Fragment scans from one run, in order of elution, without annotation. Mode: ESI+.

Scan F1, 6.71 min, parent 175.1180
# ProductMz abundance
92.0593 4
104.0468 5
119.0601 9
131.0600 38
132.0691 100
133.0715 6
134.0725 4
145.0770 17
146.0846 4
159.0946 8

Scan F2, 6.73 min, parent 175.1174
# ProductMz abundance
98.9767 8
119.0619 11
131.0602 47
132.0685 100
133.0712 13
133.1040 7
145.0764 14
146.0803 8
148.8559 4
159.0937 7

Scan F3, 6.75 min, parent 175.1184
# ProductMz abundance
98.9726 3
119.0611 8
131.0598 22
131.8317 2
131.9909 2
132.0683 100
133.0736 5
145.0772 8
158.0671 2
159.0901 4

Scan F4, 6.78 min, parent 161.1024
# ProductMz abundance
96.8697 13
98.1185 11
107.8780 11
119.0582 15
131.0607 75
132.0669 100
133.0324 13
133.0730 32
145.0785 31
146.0829 25

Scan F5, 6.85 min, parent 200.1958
# ProductMz abundance
98.9729 100
99.9795 14
116.9805 15
123.0130 12
123.0744 11
134.9576 15
139.0089 12
145.0754 14
157.0623 12
184.1069 12

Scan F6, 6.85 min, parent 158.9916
# ProductMz abundance
69.9340 14
98.9731 55
115.0525 16
119.0707 13
123.0038 14
131.0597 48
132.0683 100
145.0831 19
146.0837 13
155.0575 17

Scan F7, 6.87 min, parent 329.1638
# ProductMz abundance
131.0604 86
136.0170 98
137.9745 86
176.1566 88
237.0979 88
239.0831 95
251.1053 100
285.2317 93
312.2327 93
327.1931 98

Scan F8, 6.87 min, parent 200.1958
# ProductMz abundance
61.0486 9
98.9761 100
116.9765 11
137.9628 12
137.9978 9
139.0394 10
150.9546 10
159.0422 10
165.0899 11
170.0935 17

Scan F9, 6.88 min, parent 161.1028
# ProductMz abundance
92.0473 10
98.0870 9
98.9721 10
101.9492 9
119.0602 10
131.0612 52
132.0695 100
133.0747 18
146.0830 31
161.1062 48

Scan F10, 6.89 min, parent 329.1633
# ProductMz abundance
93.0714 97
133.9700 73
154.0463 78
168.0413 78
192.9722 83
221.2003 75
252.9680 75
258.1656 75
284.1648 73
306.2670 100

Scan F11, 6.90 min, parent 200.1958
# ProductMz abundance
98.9745 100
116.9694 15
121.0291 14
142.9948 16
145.0831 15
158.9720 13
159.0999 14
163.9829 16
172.1207 17
180.0711 14

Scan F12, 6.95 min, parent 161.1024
# ProductMz abundance
51.9089 11
69.9323 10
102.9656 12
104.8671 10
119.0616 10
131.0597 26
132.0679 100
133.0762 18
145.0764 28
146.0814 13

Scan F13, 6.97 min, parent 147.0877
# ProductMz abundance
91.0428 3
92.0470 6
104.0482 3
119.0588 18
121.1537 2
131.0600 61
132.0689 100
133.0692 8
145.0111 2
145.0750 3

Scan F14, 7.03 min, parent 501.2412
# ProductMz abundance
211.0278 61
223.0687 73
230.9773 71
285.0270 64
329.1104 64
343.7981 82
417.1584 100
422.0015 73
433.1652 62
458.7024 71

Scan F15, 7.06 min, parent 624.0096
# ProductMz abundance
331.9518 4
393.9720 3
415.9739 4
455.9886 4
475.9897 3
477.9883 7
540.0055 10
541.0096 2
558.0133 5
622.0297 100

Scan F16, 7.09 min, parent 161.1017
# ProductMz abundance
93.0599 14
98.9751 24
102.0315 12
119.0598 13
130.0629 12
131.0600 50
131.8516 13
132.0676 100
145.0750 17
146.0916 15

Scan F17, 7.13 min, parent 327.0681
# ProductMz abundance
151.0547 20
152.0617 57
153.0692 69
183.0801 22
215.0301 55
228.0982 33
229.1035 36
233.0392 100
251.0458 52
252.0470 22

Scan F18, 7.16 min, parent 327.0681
# ProductMz abundance
141.0750 36
152.0757 36
153.0762 55
164.9245 36
169.0603 36
171.0800 44
215.0221 60
216.0313 45
233.0365 49
251.0468 100

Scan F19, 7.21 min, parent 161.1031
# ProductMz abundance
61.9423 10
98.9744 10
119.0607 10
120.0662 9
131.0604 59
132.0686 100
133.0742 10
145.0759 38
146.0864 19
161.1055 29

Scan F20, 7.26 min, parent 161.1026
# ProductMz abundance
52.9458 10
57.9016 10
100.8917 10
101.9491 10
119.0587 17
131.0633 28
131.9726 10
132.0695 100
133.0706 14
145.0797 23

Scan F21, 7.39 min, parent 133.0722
# ProductMz abundance
54.9661 29
81.9754 30
82.1069 27
92.0480 100
93.0426 20
106.0639 29
118.0538 52
119.0507 20
130.0493 19
131.0599 48

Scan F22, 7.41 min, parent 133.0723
# ProductMz abundance
92.0486 100
93.0503 43
94.1296 39
102.9798 39
107.0699 38
107.0905 47
118.0529 92
119.0377 51
128.0073 41
131.0677 39

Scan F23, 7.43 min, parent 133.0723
# ProductMz abundance
66.9447 17
73.9944 21
79.0031 17
88.9566 18
92.0473 100
104.0542 17
105.0465 13
109.0627 21
118.0542 56
131.0612 62

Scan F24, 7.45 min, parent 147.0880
# ProductMz abundance
86.9183 2
94.9843 2
104.0487 8
119.0609 15
121.0684 2
121.9628 3
122.1584 2
131.0612 50
132.0689 100
133.0729 8

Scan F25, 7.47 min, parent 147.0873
# ProductMz abundance
50.9108 2
67.9787 2
77.9409 2
104.0497 6
107.9524 2
119.0596 6
120.0641 2
131.0602 50
132.0688 100
133.0715 13

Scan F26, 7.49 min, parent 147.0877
# ProductMz abundance
67.9180 2
105.9615 2
119.0584 15
120.0631 4
131.0609 53
132.0679 100
132.1531 2
132.9522 2
133.0724 13
140.1624 2

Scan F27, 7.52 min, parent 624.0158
# ProductMz abundance
288.9454 2
331.9573 2
351.9696 2
413.9729 5
415.9761 2
455.9841 3
477.9909 5
540.0102 11
558.0184 4
622.0295 100

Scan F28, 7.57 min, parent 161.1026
# ProductMz abundance
98.9733 15
104.0501 10
106.0660 14
119.0550 13
131.0614 63
132.0686 100
133.0682 15
145.0399 12
145.0812 18
146.0830 27

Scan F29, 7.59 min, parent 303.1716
# ProductMz abundance
121.0132 100
137.0094 52
138.0090 24
153.0018 29
155.0071 11
171.0132 21
203.0940 39
205.0905 12
221.1029 15
285.1613 13

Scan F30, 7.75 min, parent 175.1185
# ProductMz abundance
82.9415 4
98.9733 14
104.0498 4
119.0579 11
131.0609 59
132.0692 100
133.0723 4
145.0752 15
159.0944 6
160.1022 4

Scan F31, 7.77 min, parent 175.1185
# ProductMz abundance
98.9755 7
120.9461 4
131.0605 42
131.9317 4
132.0689 100
133.0716 10
145.0768 22
146.0829 10
159.0964 6
160.0979 6

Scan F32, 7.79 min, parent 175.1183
# ProductMz abundance
70.0055 3
98.9739 3
119.0610 8
131.0608 28
132.0692 100
133.0721 16
145.0777 15
146.0821 7
147.0962 3
159.0954 4

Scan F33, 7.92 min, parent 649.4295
# ProductMz abundance
162.9990 83
220.9757 82
223.0350 75
295.0546 80
306.9532 77
341.9314 78
357.1700 73
372.9247 78
457.1366 80
549.7553 100

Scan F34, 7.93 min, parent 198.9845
# ProductMz abundance
59.8872 10
98.9744 100
116.9720 13
126.9745 19
135.9638 10
152.9624 10
157.9758 12
160.9515 9
169.1362 11
174.0936 9

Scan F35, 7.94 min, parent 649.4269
# ProductMz abundance
104.9915 100
169.0146 48
269.0650 66
305.1683 48
374.0085 50
477.0900 58
485.4396 55
498.4150 51
503.2301 47
565.1261 48

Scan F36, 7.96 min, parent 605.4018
# ProductMz abundance
191.0819 89
235.0021 83
322.9218 84
354.6526 73
446.8885 89
464.8257 84
493.9722 92
523.7865 95
525.9186 75
549.2563 100

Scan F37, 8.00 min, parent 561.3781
# ProductMz abundance
104.9956 64
178.9282 60
185.9870 75
196.0065 60
251.8749 66
282.2911 65
308.2958 64
310.3263 62
409.2437 61
559.5201 100

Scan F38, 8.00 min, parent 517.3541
# ProductMz abundance
104.9906 69
290.9290 69
304.3733 69
316.9130 70
324.7776 84
340.8510 87
371.9616 70
395.3167 100
411.9838 72
439.8665 94

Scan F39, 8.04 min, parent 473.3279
# ProductMz abundance
111.1012 77
181.0973 82
215.0943 77
262.9805 79
291.9474 93
314.7713 100
316.8740 100
372.9709 84
455.7683 86
471.3198 81

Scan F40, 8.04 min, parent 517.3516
# ProductMz abundance
104.9915 96
117.9705 87
128.9518 87
184.8929 79
257.0995 85
262.0783 83
372.8557 100
373.1360 79
380.9085 77
397.0503 85

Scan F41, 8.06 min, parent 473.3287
# ProductMz abundance
127.0440 74
128.9587 68
138.0541 96
154.1379 65
211.8521 86
285.1448 73
312.0539 77
411.1008 80
457.4302 100
469.0717 70

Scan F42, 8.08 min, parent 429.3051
# ProductMz abundance
104.9909 92
163.0497 59
186.9966 100
200.9198 58
211.1318 46
254.9201 47
262.9804 91
296.9944 46
306.9704 48
427.3575 79

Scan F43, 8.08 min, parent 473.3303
# ProductMz abundance
142.9353 78
169.0302 87
184.9743 100
283.9503 88
311.2567 72
333.0180 65
369.1481 63
393.2437 67
405.1548 75
471.4646 73

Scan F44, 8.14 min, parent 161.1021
# ProductMz abundance
62.9496 10
105.0574 11
105.1342 9
115.0534 9
116.9855 9
119.0599 25
131.0603 36
132.0682 100
145.0749 44
161.1057 49

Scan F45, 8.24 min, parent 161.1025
# ProductMz abundance
78.0059 9
92.0515 8
117.0522 8
118.0613 6
119.0583 7
131.0617 21
132.0677 100
145.0753 25
146.0826 22
147.0853 7

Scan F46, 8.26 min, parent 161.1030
# ProductMz abundance
92.0479 11
98.9744 11
119.0645 23
131.0606 29
132.0688 100
133.0693 20
141.0680 10
145.0773 29
146.0832 16
161.1067 46

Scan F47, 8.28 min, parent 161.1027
# ProductMz abundance
111.0969 7
119.0576 11
131.0592 15
132.0683 100
133.0716 20
140.9876 6
145.0747 32
146.0847 13
155.9451 5
161.1067 33

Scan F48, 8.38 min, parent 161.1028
# ProductMz abundance
92.0459 9
117.0520 10
119.0649 11
131.0608 23
132.0680 100
133.0738 13
134.0988 12
145.0754 22
146.0810 11
147.0851 10

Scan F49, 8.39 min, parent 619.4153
# ProductMz abundance
128.9584 23
393.9721 37
395.9600 23
413.9822 28
455.9894 24
475.9915 37
477.9856 44
540.0081 100
541.0002 43
558.0102 40

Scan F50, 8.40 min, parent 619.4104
# ProductMz abundance
393.9754 44
413.9843 33
416.9629 34
455.9890 49
475.9956 32
477.9885 73
540.0137 100
540.9982 32
558.0129 53
616.6024 41

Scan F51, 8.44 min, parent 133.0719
# ProductMz abundance
67.9360 19
68.8950 27
88.9190 25
92.0469 100
93.0540 25
117.0584 26
118.0531 71
119.0571 30
124.9255 33
131.0619 29

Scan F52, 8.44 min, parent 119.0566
# ProductMz abundance
61.1247 100
68.6575 47
91.1494 78
93.0502 84

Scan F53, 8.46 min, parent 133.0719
# ProductMz abundance
88.0436 7
92.0487 20
104.0481 9
104.0643 9
117.0564 7
118.0508 7
119.0550 5
123.0104 5
131.0611 9
133.0758 100

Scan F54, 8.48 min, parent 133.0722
# ProductMz abundance
69.9024 51
92.0474 100
93.0484 45
105.0551 59
118.0547 53
121.0881 51
131.0635 78

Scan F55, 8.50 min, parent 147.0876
# ProductMz abundance
70.9137 3
76.9782 3
92.0506 3
119.0620 25
130.9142 3
131.0611 48
131.8905 3
132.0686 100
133.0704 8
133.9578 3

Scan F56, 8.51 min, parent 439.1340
# ProductMz abundance
104.9915 10
184.8876 10
201.0383 11
296.1964 9
321.0791 9
357.1507 100
358.1581 14
406.1442 10
411.1650 11
418.8985 10

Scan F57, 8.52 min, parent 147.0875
# ProductMz abundance
104.0506 6
105.9494 2
119.0594 11
120.0609 2
131.0604 53
132.0230 2
132.0688 100
133.0713 9
135.0972 2
145.0804 2

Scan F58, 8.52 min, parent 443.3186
# ProductMz abundance
165.0006 74
173.0168 92
204.0722 68
272.1236 68
329.9876 71
341.8247 100
344.1891 65
353.6759 73
357.1558 76
405.3110 74

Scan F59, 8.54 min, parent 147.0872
# ProductMz abundance
83.1119 2
92.0509 4
100.9696 2
104.0513 5
115.9317 3
119.0614 15
123.9637 4
131.0605 56
132.0688 100
133.0716 8

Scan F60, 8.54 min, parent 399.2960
# ProductMz abundance
98.9773 59
116.9875 52
123.0920 52
167.9923 44
213.0227 53
237.0133 48
325.0678 53
353.1821 52
357.1421 100
358.1513 45

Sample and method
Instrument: impact
Study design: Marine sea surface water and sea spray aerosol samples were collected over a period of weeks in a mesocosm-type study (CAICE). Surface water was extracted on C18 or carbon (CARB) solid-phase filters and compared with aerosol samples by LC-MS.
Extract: aerosol headspace collection
Method: injection 10 uL
Material: sea spray aerosol
Study: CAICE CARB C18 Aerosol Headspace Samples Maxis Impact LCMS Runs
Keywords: CAICE
